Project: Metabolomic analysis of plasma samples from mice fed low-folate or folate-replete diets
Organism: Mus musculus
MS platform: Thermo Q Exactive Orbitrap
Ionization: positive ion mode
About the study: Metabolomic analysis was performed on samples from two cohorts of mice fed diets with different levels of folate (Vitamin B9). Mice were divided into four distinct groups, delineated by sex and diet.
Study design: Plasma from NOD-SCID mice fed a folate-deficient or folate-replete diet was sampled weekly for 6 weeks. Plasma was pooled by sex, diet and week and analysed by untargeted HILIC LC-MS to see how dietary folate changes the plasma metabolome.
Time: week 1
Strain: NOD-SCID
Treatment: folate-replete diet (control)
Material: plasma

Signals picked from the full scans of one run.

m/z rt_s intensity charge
86.727 96 6.4e5 -
819.607 96 6.4e5 -
795.571 96 6.1e5 -
90.289 96 5.2e5 -
462.353 96 3.9e5 -
868.644 96 3.8e5 -
637.304 96 3.7e5 -
540.448 96 3.1e5 -
496.421 96 2.9e5 -
84.731 96 2.8e5 -
89.394 96 2.7e5 -
195.641 96 2.6e5 -
852.551 96 2.5e5 -
460.294 97 1.1e6 -
84.394 97 9.7e5 -
782.642 97 7.8e5 -
754.535 97 7.6e5 1
92.620 97 7.0e5 -
87.173 97 5.0e5 -
226.180 97 4.5e5 -
880.582 97 2.6e5 -
84.394 98 1.1e6 -
795.606 98 9.9e5 -
491.373 98 9.7e5 -
768.551 98 8.7e5 -
782.084 98 8.1e5 -
87.397 98 7.7e5 -
742.573 98 6.9e5 1
84.060 98 6.2e5 -
189.641 98 5.2e5 -
468.389 98 4.7e5 -
585.426 98 3.9e5 -
363.310 98 3.7e5 -
297.082 98 3.2e5 -
759.116 98 3.1e5 -
201.641 98 2.8e5 -
416.267 99 7.5e5 -
319.284 99 7.1e5 -
380.336 99 7.0e5 -
744.588 99 6.6e5 -
705.580 99 6.4e5 -
87.622 99 5.3e5 -
504.320 99 4.4e5 -
92.731 99 3.6e5 -
90.401 99 3.5e5 -
766.572 100 1.1e6 1
92.620 100 6.7e5 -
424.363 100 6.6e5 -
117.070 100 5.9e5 -
90.176 100 5.0e5 -
805.619 100 4.8e5 -
818.567 100 3.9e5 -
822.634 100 3.1e5 -
337.273 100 3.1e5 -
399.250 101 9.1e5 -
790.573 101 7.3e5 -
786.522 101 7.2e5 -
822.597 101 7.0e5 -
336.310 101 5.9e5 -
387.193 101 4.4e5 -
196.648 101 3.2e5 -
767.541 101 2.9e5 -
85.842 101 2.1e5 -
92.844 102 9.9e5 -
561.534 102 9.6e5 -
312.326 102 9.2e5 -
315.174 102 9.0e5 -
839.629 102 7.9e5 -
247.242 102 6.4e5 -
86.727 102 5.9e5 -
825.617 102 5.4e5 -
287.236 102 5.2e5 -
305.247 102 4.9e5 -
84.731 102 4.5e5 -
731.605 102 4.4e5 -
745.591 102 4.2e5 -
769.556 102 4.1e5 -
482.405 102 4.0e5 -
729.589 102 3.9e5 -
742.538 102 3.8e5 -
311.179 102 3.7e5 -
244.191 102 2.8e5 -
321.242 104 1.0e6 -
769.590 104 9.1e5 -
329.005 104 8.9e5 -
245.226 104 8.8e5 -
90.290 104 7.9e5 -
336.326 104 7.6e5 -
87.623 104 6.9e5 -
689.557 104 6.8e5 1
311.313 104 6.6e5 -
284.294 104 6.2e5 -
299.257 104 5.8e5 -
392.254 104 5.3e5 -
98.984 104 5.2e5 -
346.168 104 5.1e5 -
281.247 104 4.6e5 -
184.169 104 4.5e5 -
198.185 104 4.0e5 -
506.355 104 3.8e5 -
78.174 104 3.5e5 -
265.252 105 1.1e6 -
278.247 105 1.0e6 -
453.368 105 9.4e5 -
796.617 105 9.1e5 -
820.619 105 9.1e5 -
303.231 105 7.4e5 -
824.613 105 6.1e5 -
415.211 105 5.4e5 -
90.401 105 3.9e5 -
207.174 105 3.9e5 -
249.185 105 3.6e5 -
746.603 106 9.1e5 1
672.409 106 6.9e5 -
628.381 106 6.9e5 2
539.390 106 6.8e5 -
716.433 106 5.5e5 -
512.986 106 4.8e5 -
92.842 106 3.9e5 -
90.288 106 2.8e5 -
327.008 107 6.4e5 -
123.117 107 4.0e5 -
235.913 107 3.0e5 -
504.343 108 9.9e5 -
299.138 108 9.7e5 -
566.321 108 9.2e5 -
606.369 108 7.8e5 -
296.258 108 5.8e5 -
373.305 108 4.8e5 -
92.508 108 4.4e5 -
797.621 108 4.3e5 -
236.222 108 3.9e5 -
816.635 108 3.6e5 -
171.138 109 1.1e6 -
479.296 109 8.0e5 -
572.370 109 7.5e5 -
265.180 109 7.0e5 -
345.274 109 6.2e5 -
369.351 109 5.0e5 -
87.734 109 3.0e5 -
189.148 110 1.0e6 -
97.101 110 9.1e5 -
424.342 110 8.7e5 -
87.623 110 5.1e5 -
811.665 112 1.1e6 -
536.371 112 9.1e5 -
80.049 112 7.1e5 -
239.128 112 6.9e5 -
130.083 112 6.2e5 -
747.571 112 5.9e5 -
223.169 112 5.4e5 -
123.080 112 5.0e5 -
281.174 112 4.9e5 -
254.175 112 4.5e5 -
257.267 112 4.2e5 -
211.169 112 4.2e5 -
133.101 112 4.1e5 -
544.006 112 3.9e5 -
512.362 112 3.8e5 -
650.395 113 1.1e6 -
281.139 113 1.1e6 -
163.075 113 1.0e6 -
508.376 113 9.4e5 1
520.029 113 8.1e5 -
520.657 113 6.6e5 -
124.083 113 6.5e5 -
480.344 113 4.9e5 -
503.330 113 4.7e5 -
130.587 113 4.7e5 -
87.044 113 4.3e5 -
170.096 113 4.3e5 -
309.227 113 4.1e5 -
101.096 113 4.0e5 -
608.385 114 7.9e5 -
399.357 115 8.7e5 -
496.050 115 8.2e5 -
272.185 115 5.4e5 -
192.138 115 5.2e5 -
604.353 115 4.8e5 -
175.133 115 4.5e5 -
284.294 115 3.6e5 -
187.126 115 3.4e5 -
258.110 115 3.3e5 -
184.069 116 9.4e5 -
372.310 116 8.2e5 -
272.222 116 7.6e5 -
104.105 116 7.1e5 -
181.086 116 6.9e5 -
104.107 116 6.3e5 -
71.072 116 6.2e5 -
259.190 116 5.7e5 -
197.154 116 5.7e5 -
214.180 116 5.4e5 -
252.159 116 4.9e5 -
86.095 116 4.6e5 -
282.270 116 4.4e5 -
166.063 116 4.2e5 -
522.040 116 3.9e5 -
650.898 116 3.3e5 -
813.680 117 1.1e6 -
